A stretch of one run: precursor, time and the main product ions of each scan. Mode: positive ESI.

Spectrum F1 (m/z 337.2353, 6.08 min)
{136.0570:75 / 171.0810:92 / 181.0860:87 / 193.0825:75 / 227.1305:85 / 293.1497:110 / 296.2096:97 / 306.1365:82 / 313.1295:82 / 330.1855:75 / 335.2166:999 / 335.2663:110 / 335.3076:95 / 337.2344:887}

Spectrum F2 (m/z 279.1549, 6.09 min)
{81.0694:186 / 131.0443:87 / 137.1376:87 / 143.0820:107 / 177.1252:87 / 189.0756:89 / 209.0131:112 / 223.1199:95 / 224.1284:102 / 225.1351:115 / 227.1131:92 / 237.1535:128 / 254.1438:82 / 279.1550:999}

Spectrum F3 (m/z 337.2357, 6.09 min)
{133.1081:93 / 161.0108:102 / 161.1310:93 / 181.1156:93 / 235.2162:135 / 259.1970:90 / 285.1630:102 / 305.0446:106 / 309.1143:96 / 328.6681:90 / 335.1742:106 / 335.2181:999 / 335.3026:195 / 337.2368:657}

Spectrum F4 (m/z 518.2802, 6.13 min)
{373.2874:92 / 395.2402:189 / 396.2378:102 / 413.2358:754 / 431.2450:653 / 432.2480:185 / 449.2556:267 / 450.2560:129 / 467.2675:596 / 469.2647:106 / 495.2645:999 / 496.2668:290 / 497.2789:123 / 513.2728:146}

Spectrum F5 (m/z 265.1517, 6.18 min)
{131.9790:339 / 181.0939:348 / 207.1292:293 / 211.1247:422 / 221.0524:293 / 224.1285:385 / 233.1374:321 / 235.1178:449 / 235.8785:312 / 236.9312:339 / 242.1392:376 / 244.7267:339 / 245.1372:972 / 254.1440:999}

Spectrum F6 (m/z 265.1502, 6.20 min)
{109.1042:307 / 150.0615:289 / 162.0611:359 / 175.0593:289 / 205.0935:324 / 216.1308:430 / 224.1259:359 / 232.1091:350 / 233.0621:315 / 233.1323:973 / 235.1195:298 / 240.1789:307 / 245.1364:999 / 261.1301:298}

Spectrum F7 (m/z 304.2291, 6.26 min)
{121.1009:193 / 137.0492:220 / 159.1189:144 / 191.1785:204 / 202.0992:193 / 237.1290:121 / 245.2051:136 / 252.1370:129 / 270.1445:204 / 271.1384:132 / 287.1995:999 / 288.2076:367 / 292.1255:121 / 304.2323:272}

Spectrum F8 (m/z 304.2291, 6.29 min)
{84.0821:153 / 128.0553:192 / 135.1211:157 / 151.0071:157 / 153.1345:167 / 190.0512:143 / 199.0245:162 / 225.1148:148 / 259.2018:148 / 268.1028:143 / 280.2571:148 / 284.1253:157 / 287.2025:999 / 288.2042:217}

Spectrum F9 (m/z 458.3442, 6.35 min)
{85.0298:105 / 95.0855:66 / 121.0992:80 / 149.0949:92 / 173.1391:63 / 369.2276:74 / 401.7587:73 / 409.2576:79 / 412.6975:67 / 414.2687:84 / 419.2562:91 / 440.2471:79 / 456.2934:81 / 458.3442:999}

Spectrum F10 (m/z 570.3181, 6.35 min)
{162.1117:999 / 511.2443:56 / 521.2773:50 / 570.3195:224}

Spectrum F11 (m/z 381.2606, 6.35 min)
{85.0665:216 / 109.1027:187 / 154.1149:170 / 161.1334:182 / 177.0394:149 / 177.1339:141 / 201.1219:145 / 219.1752:265 / 230.1447:145 / 233.0943:149 / 289.1093:145 / 335.2635:174 / 379.2463:336 / 381.2579:999}

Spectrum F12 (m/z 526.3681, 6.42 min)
{135.1176:53 / 142.0262:999 / 159.1132:49 / 161.1321:85 / 283.2424:40 / 367.3269:119 / 385.3464:162 / 524.2603:56}

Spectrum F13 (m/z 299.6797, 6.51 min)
{206.1160:132 / 212.1490:134 / 215.1212:192 / 224.1322:132 / 238.1452:245 / 247.1434:419 / 256.1503:999 / 257.1483:177 / 259.1638:150 / 265.1555:609 / 268.1610:274 / 280.2607:356 / 281.2563:132 / 286.1644:227}

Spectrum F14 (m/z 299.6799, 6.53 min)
{177.1307:340 / 206.1155:250 / 224.1215:233 / 238.1355:301 / 247.1519:659 / 256.1505:999 / 257.1522:461 / 265.1595:952 / 268.1634:310 / 274.1597:271 / 279.1559:254 / 280.2611:521 / 281.2604:245 / 282.2649:327}

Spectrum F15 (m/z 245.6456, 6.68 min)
{135.0581:844 / 143.0575:638 / 149.1283:534 / 170.0760:723 / 173.0916:568 / 176.0918:603 / 199.0606:465 / 203.1489:655 / 209.0293:517 / 211.1445:482 / 216.1245:482 / 220.1828:706 / 231.0938:534 / 234.1360:999}

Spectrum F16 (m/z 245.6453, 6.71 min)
{121.0999:482 / 133.1020:293 / 162.0630:259 / 176.1016:251 / 178.1024:238 / 180.1050:349 / 184.0916:685 / 203.0521:238 / 204.1092:286 / 224.1331:391 / 225.1330:999 / 231.0923:342 / 233.1298:363 / 234.1385:259}

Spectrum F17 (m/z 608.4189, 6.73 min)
{357.2780:998 / 358.2822:225 / 395.2267:116 / 413.2372:240 / 414.2368:88 / 431.2437:369 / 432.2498:90 / 447.2393:235 / 449.2559:520 / 450.2592:89 / 467.2620:203 / 599.4167:140 / 599.9139:90 / 608.4199:999}

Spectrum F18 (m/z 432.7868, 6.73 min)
{201.1614:72 / 357.2782:999 / 358.2804:184 / 394.2595:99 / 395.2239:136 / 403.2737:218 / 412.2726:728 / 412.7733:252 / 413.2351:419 / 414.2423:87 / 421.2780:683 / 421.7814:335 / 422.2925:77 / 431.2470:644}

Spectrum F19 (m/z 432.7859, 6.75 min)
{161.1294:103 / 357.2790:950 / 358.2798:266 / 395.2253:267 / 403.2639:345 / 403.7685:142 / 412.2720:884 / 412.7722:364 / 413.2360:589 / 413.2766:193 / 414.2392:119 / 421.2765:999 / 421.7796:334 / 431.2450:875}

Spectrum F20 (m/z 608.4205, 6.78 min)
{339.2625:62 / 357.2780:830 / 358.2826:231 / 395.2275:138 / 413.2338:173 / 431.2459:285 / 432.2466:51 / 447.2440:153 / 449.2577:373 / 450.2515:114 / 467.2714:139 / 468.2744:50 / 599.4155:74 / 608.4201:999}

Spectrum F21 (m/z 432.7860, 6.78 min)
{357.2775:999 / 395.2283:132 / 396.2308:111 / 403.2716:300 / 403.7730:119 / 412.2732:770 / 412.7739:273 / 413.2332:758 / 413.2728:135 / 414.2378:147 / 421.2808:711 / 421.7785:229 / 422.2765:108 / 431.2434:652}

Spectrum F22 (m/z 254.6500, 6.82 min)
{109.0985:118 / 157.0205:141 / 170.0822:158 / 198.1097:109 / 204.1047:148 / 206.1135:217 / 210.9815:128 / 213.0802:131 / 225.1303:999 / 233.1097:136 / 233.1326:183 / 234.1378:824 / 243.1407:150 / 246.1459:215}

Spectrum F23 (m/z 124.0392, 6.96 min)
{123.0549:75 / 123.0946:61 / 124.0397:999 / 124.0887:327}

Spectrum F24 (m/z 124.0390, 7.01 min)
{123.0372:72 / 123.0547:188 / 123.1313:30 / 124.0396:999 / 124.0863:193}

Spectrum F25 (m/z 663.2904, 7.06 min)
{155.0098:227 / 211.0348:83 / 229.0469:141 / 234.9801:45 / 247.0582:90 / 247.1023:81 / 291.0004:50 / 337.2729:999 / 338.2742:193 / 401.0679:53 / 473.2558:53 / 645.2932:119 / 663.2823:171}

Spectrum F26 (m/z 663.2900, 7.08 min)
{155.0088:129 / 211.0384:58 / 229.0437:66 / 247.0544:85 / 247.1050:70 / 309.0085:45 / 337.2721:999 / 338.2758:127 / 401.0606:48 / 473.2648:47 / 645.2858:87 / 663.2896:174}

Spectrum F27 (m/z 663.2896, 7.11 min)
{155.0140:68 / 247.0567:63 / 337.2724:999 / 338.2755:218 / 339.2783:51 / 491.2703:43 / 645.2801:104 / 646.2914:45 / 663.2902:180}

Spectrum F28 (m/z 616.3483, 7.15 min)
{97.1037:46 / 106.0669:47 / 207.0045:148 / 243.0252:131 / 268.0557:85 / 268.0906:50 / 284.3030:70 / 286.0683:999 / 287.0702:61 / 313.2749:79 / 598.3361:119 / 613.3481:105 / 614.3820:74 / 616.3483:931}

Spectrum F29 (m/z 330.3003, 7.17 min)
{83.0870:226 / 140.1515:166 / 161.9684:147 / 246.1526:152 / 250.1651:161 / 279.0395:147 / 282.2804:299 / 292.2011:157 / 293.2124:180 / 299.9948:170 / 309.1702:152 / 315.8084:180 / 328.3199:157 / 330.2962:999}

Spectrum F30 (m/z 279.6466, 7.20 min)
{136.0387:615 / 149.0303:922 / 149.0973:653 / 154.9471:826 / 167.0368:884 / 175.1481:769 / 184.0713:769 / 203.0092:653 / 210.9695:634 / 220.1469:692 / 240.1002:999 / 262.1574:711 / 263.2253:653 / 266.2675:596}

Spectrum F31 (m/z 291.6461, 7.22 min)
{85.1078:389 / 104.1096:355 / 112.9933:433 / 125.0012:355 / 136.9321:655 / 159.0321:333 / 162.9487:466 / 180.9568:322 / 184.0713:943 / 219.1757:422 / 225.0994:333 / 235.1076:377 / 261.1309:999 / 283.1422:555}

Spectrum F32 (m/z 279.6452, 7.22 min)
{81.0700:819 / 86.1003:393 / 103.0504:449 / 121.0995:449 / 130.9993:808 / 162.9534:404 / 172.9488:685 / 184.0725:999 / 207.0044:393 / 210.9664:528 / 219.1311:427 / 228.9812:415 / 252.0846:382 / 265.2248:415}

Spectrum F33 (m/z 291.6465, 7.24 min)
{118.9191:450 / 156.0361:433 / 165.9912:416 / 174.1373:400 / 181.0791:533 / 184.0702:699 / 190.9675:433 / 198.1191:416 / 207.1011:416 / 240.0922:400 / 246.9715:549 / 270.1321:616 / 273.0999:999 / 279.1744:416}

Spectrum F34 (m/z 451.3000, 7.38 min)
{76.0234:93 / 81.0717:108 / 95.0871:127 / 109.1003:97 / 123.1181:81 / 144.0116:99 / 149.1333:145 / 162.0215:312 / 179.0477:991 / 282.2827:76 / 313.2724:999 / 314.2819:117 / 436.2828:85 / 451.2943:295}

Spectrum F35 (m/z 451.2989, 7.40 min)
{76.0240:60 / 81.0714:65 / 109.1027:59 / 162.0219:118 / 179.0481:445 / 180.0510:40 / 216.0589:43 / 282.2775:98 / 313.2728:999 / 314.2737:129 / 393.2414:53 / 436.2824:202 / 451.2976:118}

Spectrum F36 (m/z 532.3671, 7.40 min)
{81.0722:30 / 95.0851:33 / 155.0770:19 / 195.1001:17 / 201.0692:178 / 209.1055:28 / 243.0908:24 / 260.1195:51 / 449.2015:21 / 495.3218:22 / 529.3428:23 / 530.3769:18 / 530.4095:17 / 532.3675:999}

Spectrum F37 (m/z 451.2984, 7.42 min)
{179.0486:136 / 282.2791:100 / 313.2731:999 / 314.2763:109 / 393.2407:51 / 436.2827:181}

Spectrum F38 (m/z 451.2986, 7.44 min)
{179.0499:41 / 282.2781:117 / 313.2728:999 / 314.2773:145 / 393.2358:48 / 436.2809:198}

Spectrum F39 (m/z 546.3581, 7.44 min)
{104.1092:63 / 124.9991:75 / 184.0729:999 / 544.3362:172 / 546.3538:570}

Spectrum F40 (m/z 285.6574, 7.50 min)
{117.0905:200 / 136.9332:213 / 154.9421:182 / 172.9521:145 / 180.9543:200 / 184.0723:999 / 232.9562:186 / 236.9779:200 / 246.9989:154 / 266.2792:182 / 272.0296:168 / 277.1551:209 / 277.3156:204 / 277.3440:204}

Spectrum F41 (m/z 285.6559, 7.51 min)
{104.1074:257 / 125.0023:209 / 139.0308:340 / 149.0136:242 / 163.0163:194 / 167.0364:155 / 184.0724:999 / 187.0561:170 / 190.9618:155 / 228.9750:194 / 265.1310:209 / 267.7527:189 / 277.7723:199 / 280.1698:160}

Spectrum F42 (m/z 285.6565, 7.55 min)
{118.9206:512 / 154.9384:637 / 167.0172:437 / 184.0763:500 / 199.8537:475 / 205.0906:500 / 228.9813:786 / 243.1282:524 / 243.2443:549 / 246.9969:424 / 265.1375:724 / 268.2992:999 / 276.1555:624 / 277.1506:624}

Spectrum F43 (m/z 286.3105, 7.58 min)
{83.0868:64 / 104.1073:109 / 162.9461:43 / 184.0752:77 / 210.9663:51 / 217.9076:44 / 242.1491:62 / 268.2982:999 / 269.3047:186 / 275.1924:51 / 277.1513:92 / 277.3403:55 / 286.3073:660}

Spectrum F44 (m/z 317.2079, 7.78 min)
{75.0476:67 / 88.0429:85 / 109.1050:70 / 121.1053:70 / 149.0950:82 / 184.0561:79 / 253.2101:107 / 254.0167:70 / 265.0999:67 / 283.2675:88 / 298.3143:113 / 299.3328:79 / 300.2962:88 / 317.2047:999}

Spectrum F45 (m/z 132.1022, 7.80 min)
{86.0982:999 / 87.0998:75 / 99.0151:42 / 132.1025:736}

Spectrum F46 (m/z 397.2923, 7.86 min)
{83.0872:33 / 109.0991:27 / 186.1044:23 / 189.0872:29 / 189.1600:30 / 199.0726:21 / 257.2230:22 / 299.1653:29 / 337.2052:27 / 354.1791:25 / 379.3021:21 / 395.1940:22 / 395.2744:38 / 397.2915:999}

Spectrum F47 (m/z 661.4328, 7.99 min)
{229.1543:999 / 230.1586:142 / 337.2730:82 / 339.2875:167 / 661.4351:458}

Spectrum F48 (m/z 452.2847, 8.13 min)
{93.0721:144 / 95.0873:119 / 107.0868:150 / 109.1033:234 / 120.0154:188 / 138.0212:216 / 162.0213:999 / 180.0325:640 / 181.0338:111 / 280.3004:859 / 281.3030:228 / 298.3076:179 / 434.3084:135 / 450.3620:247}

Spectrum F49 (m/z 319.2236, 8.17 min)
{107.0506:78 / 218.1847:89 / 221.1947:100 / 227.8750:86 / 266.1350:92 / 273.1149:75 / 279.8329:97 / 283.1695:81 / 285.0587:89 / 285.2272:75 / 305.6745:103 / 306.1533:75 / 317.2115:314 / 319.2208:999}

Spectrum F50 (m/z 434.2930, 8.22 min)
{120.0117:152 / 122.0254:176 / 150.0583:322 / 161.0298:142 / 179.0366:717 / 196.0623:999 / 309.2624:176 / 326.2750:292 / 358.2428:679 / 359.2416:160 / 414.3032:142 / 415.3134:134 / 419.3151:220 / 434.2883:519}

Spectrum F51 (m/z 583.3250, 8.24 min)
{95.0874:93 / 98.9845:74 / 155.0101:767 / 179.0463:59 / 184.0692:59 / 267.2677:127 / 308.0862:88 / 317.0635:169 / 337.2817:63 / 341.3042:999 / 342.3156:204 / 421.2728:207 / 565.3101:262 / 583.3282:536}

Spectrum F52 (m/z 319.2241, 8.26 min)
{123.1165:109 / 136.9329:68 / 155.1466:63 / 172.9060:85 / 189.1239:65 / 228.9694:87 / 245.1484:63 / 273.1690:85 / 275.3427:65 / 298.1811:63 / 301.2925:87 / 311.7026:70 / 317.1932:65 / 319.2234:999}

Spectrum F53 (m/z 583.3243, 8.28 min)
{95.0834:221 / 98.9856:150 / 145.0593:125 / 155.0095:897 / 243.0343:178 / 308.0896:191 / 317.0601:151 / 341.3039:999 / 342.3095:377 / 421.2704:447 / 429.3264:166 / 565.3124:293 / 581.3498:150 / 583.3191:647}

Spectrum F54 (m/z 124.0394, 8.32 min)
{96.0130:44 / 124.0396:999}

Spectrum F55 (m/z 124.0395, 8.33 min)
{123.0630:58 / 123.0893:72 / 124.0404:999 / 124.0899:230}

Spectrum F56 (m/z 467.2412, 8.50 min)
{98.9898:17 / 155.0094:22 / 265.2483:18 / 321.2096:18 / 339.2232:30 / 425.2957:26 / 426.3072:25 / 447.3434:21 / 464.2997:35 / 464.3658:28 / 465.2574:25 / 465.3221:18 / 465.4072:21 / 467.2392:999}

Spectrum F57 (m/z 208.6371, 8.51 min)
{83.0874:466 / 84.9600:710 / 107.0891:555 / 145.9624:488 / 150.0641:977 / 153.0202:555 / 167.0331:710 / 168.0572:866 / 168.0753:466 / 185.0828:599 / 188.1180:999 / 193.0921:511 / 199.0645:555 / 203.0613:466}

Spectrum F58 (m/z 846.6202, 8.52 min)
{104.1083:71 / 146.9815:45 / 341.3032:52 / 487.2793:310 / 488.2822:92 / 546.3529:999 / 547.3573:248 / 548.3635:48}

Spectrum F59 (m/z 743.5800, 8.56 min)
{323.2546:268 / 324.2577:43 / 443.3127:999 / 444.3163:277 / 445.3179:49 / 461.3208:118}

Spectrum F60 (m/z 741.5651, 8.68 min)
{126.0218:60 / 321.2391:999 / 322.2413:192 / 441.2966:61 / 443.3116:214 / 444.3109:46 / 480.2771:87}

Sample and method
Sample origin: Mus musculus
Mass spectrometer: maXis
Preparation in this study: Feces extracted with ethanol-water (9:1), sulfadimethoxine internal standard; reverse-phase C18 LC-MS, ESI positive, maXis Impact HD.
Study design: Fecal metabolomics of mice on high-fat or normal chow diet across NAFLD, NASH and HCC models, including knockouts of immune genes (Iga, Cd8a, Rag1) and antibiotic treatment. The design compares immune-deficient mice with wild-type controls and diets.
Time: 5 months
Antibiotics: none
Treatment: high-fat diet
Material: feces
Health: NASH driven HCC, TGFbRflox/flox
Strain: FVB
Method: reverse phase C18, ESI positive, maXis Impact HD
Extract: ethanol-water (9:1)
Title: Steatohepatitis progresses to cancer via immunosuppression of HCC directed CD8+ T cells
